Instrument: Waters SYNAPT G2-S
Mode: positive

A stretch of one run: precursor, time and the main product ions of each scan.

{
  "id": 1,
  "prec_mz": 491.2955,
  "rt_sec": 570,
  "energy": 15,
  "ms2": {"107.0511": 16, "255.2314": 34, "288.9628": 12, "313.2226": 12, "321.8788": 12, "326.1364": 19, "354.0650": 15, "359.2124": 13, "374.2123": 13, "383.1118": 14, "420.2607": 14, "454.2157": 13, "491.2886": 31, "491.2987": 100}
}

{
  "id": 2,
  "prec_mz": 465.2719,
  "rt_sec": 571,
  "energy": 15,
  "ms2": {"148.9600": 83, "188.0327": 67, "278.9056": 100, "286.2681": 61, "299.1777": 56, "311.1786": 58, "327.9336": 72, "335.1429": 69, "344.7417": 47, "373.0576": 100, "385.1722": 56, "395.2420": 81, "405.3126": 58, "465.2746": 58}
}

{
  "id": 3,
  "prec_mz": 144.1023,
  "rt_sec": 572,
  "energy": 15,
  "ms2": {"107.0344": 27, "107.9547": 23, "108.8913": 22, "110.9156": 24, "111.9444": 22, "115.0530": 20, "119.0730": 63, "120.1336": 65, "126.0545": 20, "128.0645": 34, "137.1725": 33, "138.8559": 28, "141.9723": 25, "144.1036": 100}
}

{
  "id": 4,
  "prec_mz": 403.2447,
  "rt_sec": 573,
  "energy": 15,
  "ms2": {"142.0425": 6, "165.1823": 11, "199.1087": 12, "200.8603": 8, "201.0474": 6, "231.7378": 6, "263.1399": 12, "283.2624": 12, "323.9375": 6, "349.1389": 7, "351.1511": 7, "359.1559": 7, "380.0730": 6, "403.2413": 100}
}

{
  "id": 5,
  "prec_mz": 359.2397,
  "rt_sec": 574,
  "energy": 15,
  "ms2": {"117.0255": 3, "121.8531": 3, "184.8872": 3, "224.0284": 5, "232.9836": 4, "234.9796": 4, "264.1159": 5, "268.1607": 3, "268.2925": 5, "268.3058": 5, "269.1307": 3, "310.6682": 3, "317.2082": 3, "359.2391": 100}
}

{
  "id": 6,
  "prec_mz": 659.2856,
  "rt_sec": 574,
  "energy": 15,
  "ms2": {"114.8974": 38, "122.9230": 52, "184.8870": 42, "234.9296": 38, "316.0893": 48, "351.8295": 41, "390.8539": 55, "409.2968": 39, "561.6159": 42, "585.5670": 46, "597.3506": 73, "624.1523": 73, "634.5945": 63, "636.3635": 100}
}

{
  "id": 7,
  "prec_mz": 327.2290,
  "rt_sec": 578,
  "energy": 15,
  "ms2": {"108.8942": 29, "120.9258": 31, "123.0547": 28, "133.0406": 52, "151.0721": 54, "154.9671": 27, "155.9929": 30, "170.9922": 41, "176.8624": 37, "178.8600": 32, "179.0273": 39, "186.2234": 83, "197.0988": 66, "245.8957": 100}
}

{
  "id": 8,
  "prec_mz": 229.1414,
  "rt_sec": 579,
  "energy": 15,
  "ms2": {"123.1034": 73, "127.0508": 36, "130.0649": 38, "145.1068": 42, "158.0848": 71, "162.1054": 51, "174.1057": 31, "187.1908": 49, "188.0908": 40, "189.1134": 100, "199.1246": 31, "229.1433": 47}
}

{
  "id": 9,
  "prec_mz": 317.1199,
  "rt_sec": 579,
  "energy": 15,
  "ms2": {"116.0496": 37, "184.8878": 29, "184.9824": 37, "185.0389": 50, "189.7781": 63, "191.0919": 42, "216.1749": 58, "246.1037": 35, "275.1482": 46, "317.1153": 100}
}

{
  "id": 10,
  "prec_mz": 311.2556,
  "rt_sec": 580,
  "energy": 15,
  "ms2": {"122.9124": 12, "136.0388": 15, "163.1199": 17, "180.0629": 11, "185.0322": 11, "203.0885": 11, "210.9347": 11, "241.0466": 14, "253.0505": 11, "268.2643": 19, "270.7949": 16, "271.1538": 11, "276.7892": 11, "311.2542": 100}
}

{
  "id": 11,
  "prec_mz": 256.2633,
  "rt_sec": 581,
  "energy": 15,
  "ms2": {"120.1619": 24, "133.0753": 38, "145.0706": 18, "151.1739": 36, "160.0990": 35, "167.0701": 20, "171.0672": 34, "186.1070": 17, "190.0937": 17, "213.1041": 22, "216.1174": 20, "230.0574": 22, "231.1477": 20, "256.2622": 100}
}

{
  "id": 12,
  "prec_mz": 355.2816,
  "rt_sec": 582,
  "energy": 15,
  "ms2": {"134.8205": 7, "135.0790": 3, "144.0824": 4, "166.0521": 4, "184.1771": 4, "226.1131": 6, "252.9009": 13, "255.1146": 7, "269.2133": 4, "278.1756": 4, "287.9971": 5, "295.2278": 5, "308.1531": 4, "355.2820": 100}
}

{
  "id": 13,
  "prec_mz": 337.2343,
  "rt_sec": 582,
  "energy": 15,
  "ms2": {"133.1040": 51, "146.0754": 32, "150.0288": 42, "171.1194": 30, "182.0601": 62, "198.9934": 30, "200.8590": 44, "227.1173": 32, "229.1064": 47, "249.0889": 83, "263.2351": 74, "309.3139": 51, "324.2086": 58, "337.2311": 100}
}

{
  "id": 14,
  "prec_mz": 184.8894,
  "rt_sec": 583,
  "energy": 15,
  "ms2": {"112.0764": 76, "126.0684": 65, "133.8345": 62, "140.0518": 100, "143.1157": 68, "144.0538": 51, "149.0969": 41, "156.0796": 89, "158.0957": 76, "174.0769": 49}
}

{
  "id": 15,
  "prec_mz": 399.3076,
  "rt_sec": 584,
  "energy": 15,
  "ms2": {"103.8861": 3, "151.1202": 3, "223.1172": 2, "286.2249": 3, "301.1033": 3, "314.1241": 2, "319.8872": 4, "321.6681": 3, "325.9900": 3, "347.4017": 2, "375.1627": 2, "381.2838": 2, "392.2497": 3, "399.3063": 100}
}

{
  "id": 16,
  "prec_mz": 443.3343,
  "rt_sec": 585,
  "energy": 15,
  "ms2": {"109.9406": 15, "166.0850": 14, "174.9410": 14, "180.1230": 21, "223.0157": 16, "296.0912": 13, "309.0779": 36, "317.2921": 16, "321.1586": 18, "341.0260": 17, "341.7822": 17, "353.2170": 24, "401.2648": 25, "443.3347": 100}
}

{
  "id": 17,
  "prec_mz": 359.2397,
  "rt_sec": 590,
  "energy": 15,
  "ms2": {"145.0986": 5, "156.8104": 12, "163.9751": 6, "167.9960": 8, "200.1405": 6, "232.0639": 6, "236.1154": 6, "252.8348": 7, "255.1258": 7, "258.1476": 7, "259.1552": 13, "329.0191": 7, "335.2805": 9, "359.2359": 100}
}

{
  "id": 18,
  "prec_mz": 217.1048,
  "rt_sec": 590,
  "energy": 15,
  "ms2": {"115.0528": 100, "123.0544": 33, "129.0690": 61, "135.0882": 59, "135.0939": 33, "145.0729": 35, "148.1084": 44, "162.0911": 40, "177.0848": 54, "178.1154": 46, "191.9898": 42, "202.0776": 46, "204.0800": 46, "217.1012": 49}
}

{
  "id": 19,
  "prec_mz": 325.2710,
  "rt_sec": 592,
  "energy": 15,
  "ms2": {"154.9697": 6, "156.1101": 11, "182.1287": 7, "186.2240": 6, "189.0970": 6, "203.7800": 6, "226.2199": 6, "247.8277": 6, "251.8523": 9, "258.9811": 7, "277.1328": 6, "279.3102": 6, "299.1376": 7, "325.2720": 100}
}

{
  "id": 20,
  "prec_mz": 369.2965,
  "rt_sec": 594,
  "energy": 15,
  "ms2": {"136.0473": 16, "147.0782": 8, "184.8857": 5, "200.9874": 5, "207.1792": 7, "219.0604": 5, "248.0720": 7, "260.0162": 7, "324.3227": 10, "324.3298": 6, "329.1985": 10, "340.1805": 6, "342.0977": 12, "369.2974": 100}
}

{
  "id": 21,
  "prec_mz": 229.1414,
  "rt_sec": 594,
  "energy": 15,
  "ms2": {"130.0489": 25, "141.0695": 33, "155.0626": 62, "159.1183": 30, "160.0664": 41, "160.1028": 31, "161.0775": 27, "185.1043": 77, "186.1212": 41, "188.1152": 43, "188.1242": 26, "212.2391": 31, "213.1042": 39, "217.1611": 100}
}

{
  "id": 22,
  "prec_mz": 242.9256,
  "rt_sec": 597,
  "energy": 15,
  "ms2": {"130.0490": 71, "158.0747": 100, "160.1020": 59, "168.8041": 64, "174.8236": 49, "185.0816": 51, "186.1032": 52, "189.0472": 48, "194.1475": 51, "196.0647": 49, "202.0521": 49, "205.0237": 57, "208.1340": 80, "231.9003": 84}
}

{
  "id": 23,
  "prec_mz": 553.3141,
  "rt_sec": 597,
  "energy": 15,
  "ms2": {"112.8969": 68, "198.0578": 51, "216.8116": 37, "262.8340": 89, "301.1671": 56, "301.7818": 54, "306.2872": 54, "313.1841": 100, "371.8524": 61, "388.4434": 44, "482.0619": 42, "492.1289": 39, "527.3751": 54, "553.3188": 70}
}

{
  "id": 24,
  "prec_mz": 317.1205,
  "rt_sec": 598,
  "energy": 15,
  "ms2": {"107.0628": 13, "167.0456": 14, "174.0812": 13, "184.8943": 25, "196.1008": 21, "196.1105": 20, "220.9439": 18, "229.1011": 15, "253.1351": 18, "271.1172": 26, "299.2230": 17, "308.8212": 40, "309.0303": 13, "317.1223": 100}
}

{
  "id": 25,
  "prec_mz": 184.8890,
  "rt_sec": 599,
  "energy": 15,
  "ms2": {"101.0828": 48, "103.0420": 67, "106.0654": 100, "117.0707": 63, "125.0602": 45, "142.0671": 58, "144.0474": 64, "159.0954": 100, "161.1067": 55, "171.1036": 48, "172.0994": 61, "177.8411": 45, "183.0794": 45}
}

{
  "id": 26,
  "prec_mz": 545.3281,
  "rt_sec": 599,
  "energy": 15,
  "ms2": {"106.9515": 87, "122.9252": 100, "123.8684": 27, "139.9182": 34, "177.8154": 40, "184.8859": 41, "203.0284": 25, "285.8177": 72, "350.7787": 34, "375.2348": 30, "413.9530": 37, "457.4288": 49, "474.8628": 34, "506.8895": 31}
}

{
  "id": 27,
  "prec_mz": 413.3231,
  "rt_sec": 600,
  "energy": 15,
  "ms2": {"123.0136": 2, "191.1434": 1, "240.0168": 2, "261.8486": 1, "262.8590": 2, "305.9554": 2, "319.1093": 2, "327.3087": 2, "333.2667": 2, "339.2673": 2, "366.1779": 2, "375.1268": 2, "389.0949": 2, "413.3218": 100}
}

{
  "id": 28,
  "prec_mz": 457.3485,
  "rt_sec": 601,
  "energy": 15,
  "ms2": {"188.8946": 1, "252.8788": 1, "311.2980": 1, "316.7764": 1, "338.0839": 2, "350.9343": 2, "363.4233": 2, "374.0757": 1, "394.6722": 1, "408.7940": 2, "436.4880": 2, "441.9844": 1, "443.1170": 2, "457.3486": 100}
}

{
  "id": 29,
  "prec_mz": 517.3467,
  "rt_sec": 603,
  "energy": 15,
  "ms2": {"108.9458": 48, "112.8993": 53, "122.9239": 100, "198.8655": 33, "198.9974": 44, "217.8393": 36, "260.1579": 32, "296.8444": 29, "331.0226": 29, "349.1841": 39, "386.4431": 29, "436.0874": 41, "472.2011": 59, "473.1593": 33}
}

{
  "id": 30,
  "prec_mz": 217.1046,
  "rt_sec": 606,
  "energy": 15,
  "ms2": {"115.0574": 29, "121.0742": 68, "137.1060": 36, "144.0797": 56, "161.1109": 52, "163.0331": 100, "165.0757": 34, "173.1123": 43, "177.1048": 49, "177.1367": 37, "185.0803": 51, "187.1176": 37, "203.0700": 32, "217.1086": 32}
}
